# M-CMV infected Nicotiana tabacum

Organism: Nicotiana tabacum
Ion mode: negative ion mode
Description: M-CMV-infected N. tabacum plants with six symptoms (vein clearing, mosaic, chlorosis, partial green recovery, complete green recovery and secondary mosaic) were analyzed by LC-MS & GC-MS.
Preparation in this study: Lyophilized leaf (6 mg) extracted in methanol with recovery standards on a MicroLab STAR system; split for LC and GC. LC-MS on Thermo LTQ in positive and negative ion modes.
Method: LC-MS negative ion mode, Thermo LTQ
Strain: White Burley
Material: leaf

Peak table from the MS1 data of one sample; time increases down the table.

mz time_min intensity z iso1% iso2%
778.7 6.24 2.9e3 - - -
830.6 6.24 2.7e3 - - -
707.7 6.24 2.6e3 - - -
943.3 6.24 1.7e3 - - -
735.5 6.24 1.5e3 - - -
755.7 6.24 1.2e3 - - -
825.7 6.24 1.0e3 - - -
222.2 6.24 8.6e2 - - -
781.4 6.24 8.0e2 - - -
627.7 6.24 7.5e2 - - -
90.2 6.25 3.2e3 - - -
844.8 6.25 2.2e3 - - -
397.6 6.25 2.1e3 - - -
242.9 6.26 3.0e3 - - -
951.9 6.26 1.4e3 - - -
867.8 6.26 1.4e3 - - -
198.1 6.26 1.0e3 - - -
170.1 6.26 9.9e2 - - -
882.9 6.26 8.9e2 - - -
355.6 6.26 7.9e2 - - -
979.8 6.26 5.6e2 - - -
175.1 6.27 1.6e3 - - -
168.1 6.27 1.5e3 - - -
188.1 6.27 1.2e3 - - -
228.2 6.28 1.6e3 - - -
106.2 6.28 1.5e3 - - -
242.3 6.28 1.4e3 - - -
189.1 6.28 9.4e2 - - -
384.8 6.28 6.4e2 - - -
244.1 6.28 6.0e2 - - -
264.8 6.29 1.5e3 - - -
286.8 6.29 1.4e3 - - -
834.1 6.29 1.1e3 - - -
362.6 6.29 8.1e2 - - -
693.5 6.29 6.9e2 - - -
874.3 6.29 5.7e2 - - -
295.4 6.30 9.7e2 - - -
362.8 6.30 5.8e2 - - -
356.8 6.31 2.1e3 - - -
249.2 6.31 1.2e3 - - -
440.6 6.31 1.1e3 - - -
278.5 6.31 9.6e2 - - -
506.9 6.31 7.2e2 - - -
416.9 6.31 6.8e2 - - -
305.3 6.31 6.1e2 - - -
386.8 6.31 5.3e2 - - -
370.9 6.31 1.3e3 - - -
440.2 6.31 8.6e2 - - -
245.0 6.31 7.3e2 - - -
359.0 6.31 5.4e2 - - -
237.1 6.31 5.3e2 - - -
401.8 6.31 5.3e2 - - -
204.2 6.31 5.1e2 - - -
250.3 6.32 2.0e3 - - -
326.7 6.32 6.6e2 - - -
308.6 6.32 5.5e2 - - -
224.2 6.32 5.3e2 - - -
414.9 6.32 5.2e2 - - -
228.9 6.33 3.4e3 - - -
250.9 6.33 1.9e3 - - -
272.8 6.33 1.2e3 - - -
484.8 6.33 8.5e2 - - -
220.2 6.33 7.4e2 - - -
252.3 6.33 7.0e2 - - -
433.1 6.33 6.4e2 - - -
203.0 6.33 6.0e2 - - -
394.8 6.33 5.1e2 - - -
312.7 6.34 6.4e2 - - -
462.6 6.34 5.2e2 - - -
300.3 6.34 5.0e2 - - -
191.1 6.35 1.1e3 - - -
104.1 6.36 2.1e3 - - -
264.3 6.36 8.6e2 - - -
378.8 6.36 7.2e2 - - -
307.1 6.36 5.1e2 - - -
146.0 6.36 3.6e3 - - -
148.1 6.36 1.8e3 - - -
232.1 6.36 9.0e2 - - -
247.0 6.36 7.4e2 - - -
209.0 6.36 7.1e2 - - -
364.6 6.36 6.0e2 - - -
356.2 6.36 5.6e2 - - -
436.9 6.36 5.2e2 - - -
96.2 6.37 1.2e3 - - -
250.1 6.37 9.1e2 - - -
774.1 6.37 7.9e2 - - -
208.0 6.37 6.0e2 - - -
258.6 6.37 5.9e2 - - -
162.1 6.38 2.2e3 - - -
154.1 6.39 8.1e2 - - -
350.8 6.39 6.8e2 1 35 -
230.0 6.39 6.4e2 - - -
346.9 6.39 5.7e2 - - -
316.8 6.40 6.7e2 - - -
338.9 6.40 5.1e2 - - -
118.1 6.41 1.2e3 - - -
103.0 6.43 3.6e3 - - -
100.1 6.43 2.8e3 - - -
206.2 6.43 1.1e3 - - -
282.4 6.43 8.6e2 - - -
212.1 6.43 7.7e2 - - -
195.1 6.43 7.2e2 - - -
176.1 6.43 5.5e2 - - -
210.1 6.43 5.4e2 - - -
206.9 6.44 1.9e3 - - -
200.1 6.44 7.1e2 - - -
272.4 6.45 6.7e2 - - -
144.2 6.47 2.3e3 - - -
86.3 6.48 2.0e3 - - -
160.2 6.48 9.5e2 - - -
266.5 6.50 5.7e2 - - -
364.7 6.50 5.1e2 - - -
236.1 6.51 5.2e2 - - -
388.7 6.53 5.3e2 - - -
222.9 6.53 1.2e3 - - -
236.8 6.53 1.1e3 - - -
192.2 6.53 7.3e2 - - -
222.6 6.56 1.7e3 - - -
193.0 6.57 1.2e3 - - -
178.2 6.59 1.5e3 - - -
258.8 6.59 5.6e2 - - -
372.8 6.63 6.3e2 - - -
328.7 6.66 6.8e2 - - -
111.2 6.70 1.3e3 - - -
328.9 6.74 5.2e2 - - -
96.3 6.75 1.4e3 - - -
222.1 6.79 5.7e2 - - -
254.3 6.86 1.3e3 - - -
222.1 6.91 8.9e2 - - -
236.8 6.91 6.1e2 - - -
96.2 6.93 9.7e2 - - -
236.1 6.95 6.1e2 - - -
90.2 6.98 1.9e3 - - -
111.1 7.01 1.2e3 - - -
222.1 7.11 8.7e2 - - -
160.2 7.23 5.9e2 - - -
86.2 7.29 7.0e2 - - -
178.3 7.30 1.6e3 - - -
222.1 7.30 9.3e2 - - -
111.1 7.31 9.6e2 - - -
